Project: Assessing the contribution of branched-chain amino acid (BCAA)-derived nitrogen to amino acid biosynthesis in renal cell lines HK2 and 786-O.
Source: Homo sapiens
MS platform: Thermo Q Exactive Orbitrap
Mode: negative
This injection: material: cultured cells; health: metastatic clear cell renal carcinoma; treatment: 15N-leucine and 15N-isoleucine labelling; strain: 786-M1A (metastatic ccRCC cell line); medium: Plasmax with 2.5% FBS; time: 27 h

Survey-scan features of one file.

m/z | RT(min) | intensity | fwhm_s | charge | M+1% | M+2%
194.048 | 2.23 | 8.6e4 | 11 | - | - | -
155.946 | 2.23 | 5.5e4 | 10 | - | - | -
312.010 | 2.23 | 5.4e4 | 30 | - | - | -
103.999 | 2.25 | 4.7e5 | 20 | - | - | -
76.970 | 2.25 | 1.5e5 | 15 | - | - | -
78.919 | 2.25 | 1.2e5 | 15 | - | - | -
197.031 | 2.27 | 5.6e4 | 13 | - | - | -
162.902 | 2.29 | 1.3e5 | 21 | - | - | -
162.959 | 2.31 | 3.5e5 | 48 | - | - | -
219.185 | 2.31 | 8.3e4 | 9 | - | - | -
164.899 | 2.31 | 7.8e4 | 19 | - | - | -
244.905 | 2.31 | 7.0e4 | 18 | - | - | -
310.877 | 2.31 | 6.8e4 | 20 | - | - | -
272.921 | 2.31 | 6.5e4 | 6 | - | - | -
312.913 | 2.33 | 1.2e5 | 43 | - | - | -
350.869 | 2.33 | 4.9e4 | 26 | - | - | -
440.859 | 2.36 | 6.8e4 | 18 | - | - | -
294.903 | 2.38 | 2.1e5 | 47 | - | - | -
227.071 | 2.38 | 5.6e4 | 9 | - | - | -
138.019 | 2.40 | 5.3e5 | 8 | - | - | -
145.123 | 2.40 | 2.4e5 | 186 | - | - | -
268.924 | 2.40 | 1.2e5 | 25 | - | - | -
204.913 | 2.40 | 4.9e4 | 15 | - | - | -
219.207 | 2.40 | 4.8e4 | 18 | - | - | -
228.931 | 2.42 | 4.3e5 | 50 | - | - | -
108.021 | 2.42 | 4.9e4 | 9 | - | - | -
206.949 | 2.44 | 9.9e4 | 26 | - | - | -
130.095 | 2.44 | 5.7e4 | 18 | - | - | -
294.764 | 2.46 | 5.9e4 | 13 | - | - | -
260.780 | 2.46 | 5.3e4 | 11 | - | - | -
332.858 | 2.46 | 5.0e4 | 11 | - | - | -
125.900 | 2.48 | 2.1e5 | 15 | - | - | -
219.164 | 2.48 | 9.3e4 | 31 | - | - | -
261.149 | 2.48 | 6.6e4 | 5 | - | - | -
337.905 | 2.48 | 5.3e4 | 8 | - | - | -
194.868 | 2.50 | 4.5e5 | 75 | - | - | -
116.934 | 2.50 | 3.0e5 | 11 | - | - | -
188.939 | 2.50 | 1.7e5 | 48 | - | - | -
284.267 | 2.50 | 7.5e4 | 18 | - | - | -
75.015 | 2.50 | 6.6e4 | 8 | - | - | -
163.076 | 2.50 | 5.3e4 | 13 | - | - | -
99.081 | 2.50 | 5.3e4 | 13 | - | - | -
196.866 | 2.52 | 4.0e5 | 69 | - | - | -
212.834 | 2.52 | 3.0e5 | 200 | - | - | -
152.035 | 2.52 | 2.3e5 | 153 | - | - | -
216.830 | 2.52 | 1.4e5 | 53 | - | - | -
129.019 | 2.52 | 9.4e4 | 21 | - | - | -
94.030 | 2.52 | 6.0e4 | 5 | - | - | -
258.781 | 2.52 | 5.8e4 | 13 | - | - | -
100.040 | 2.52 | 5.8e4 | 8 | - | - | -
325.155 | 2.52 | 4.9e4 | 13 | - | - | -
103.076 | 2.52 | 4.8e4 | 6 | - | - | -
116.928 | 2.54 | 7.0e5 | 14 | - | - | -
174.059 | 2.54 | 1.5e5 | 8 | - | - | -
203.868 | 2.54 | 1.2e5 | 14 | - | - | -
256.235 | 2.54 | 1.2e5 | 20 | - | - | -
210.051 | 2.54 | 1.1e5 | 20 | - | - | -
277.144 | 2.54 | 7.3e4 | 13 | - | - | -
285.799 | 2.54 | 6.1e4 | 11 | - | - | -
253.057 | 2.54 | 4.8e4 | 4 | - | - | -
500.277 | 2.57 | 2.2e5 | 6 | - | - | -
130.931 | 2.57 | 1.2e5 | 10 | - | - | -
294.178 | 2.57 | 1.1e5 | 19 | - | - | -
524.276 | 2.57 | 9.7e4 | 9 | - | - | -
238.108 | 2.57 | 8.5e4 | 10 | - | - | -
301.071 | 2.57 | 7.8e4 | 44 | - | - | -
155.107 | 2.57 | 7.0e4 | 55 | - | - | -
526.292 | 2.57 | 6.0e4 | 14 | - | - | -
165.091 | 2.57 | 5.6e4 | 4 | - | - | -
320.895 | 2.57 | 5.0e4 | 5 | - | - | -
154.087 | 2.59 | 7.1e5 | 11 | - | - | -
115.040 | 2.59 | 5.2e5 | 10 | - | - | -
281.248 | 2.59 | 4.1e5 | 15 | 1 | 19 | -
135.970 | 2.59 | 2.6e5 | 25 | - | - | -
231.080 | 2.59 | 2.3e5 | 6 | - | - | -
260.128 | 2.59 | 2.0e5 | 8 | - | - | -
76.970 | 2.59 | 1.8e5 | 16 | - | - | -
478.293 | 2.59 | 1.4e5 | 6 | - | - | -
480.308 | 2.59 | 1.1e5 | 5 | - | - | -
556.324 | 2.59 | 1.0e5 | 8 | - | - | -
152.071 | 2.59 | 9.2e4 | 10 | - | - | -
436.282 | 2.59 | 8.0e4 | 5 | - | - | -
140.071 | 2.59 | 7.1e4 | 11 | - | - | -
235.121 | 2.59 | 6.5e4 | 21 | - | - | -
307.165 | 2.59 | 5.2e4 | 19 | - | - | -
129.092 | 2.61 | 6.7e5 | 57 | - | - | -
283.263 | 2.61 | 3.9e5 | 26 | - | - | -
189.076 | 2.61 | 1.3e5 | 10 | - | - | -
131.071 | 2.61 | 5.9e4 | 20 | - | - | -
142.050 | 2.61 | 5.2e4 | 18 | - | - | -
125.060 | 2.61 | 4.8e4 | 10 | - | - | -
103.040 | 2.63 | 6.6e5 | 6 | - | - | -
267.064 | 2.63 | 6.2e5 | 5 | - | - | -
85.029 | 2.63 | 5.7e5 | 7 | - | - | -
203.049 | 2.63 | 5.1e5 | 5 | - | - | -
138.086 | 2.63 | 4.8e5 | 5 | - | - | -
223.074 | 2.63 | 4.5e5 | 5 | - | - | -
240.103 | 2.63 | 4.3e5 | 4 | - | - | -
448.363 | 2.63 | 4.2e5 | 6 | - | - | -
136.070 | 2.63 | 3.7e5 | 4 | - | - | -
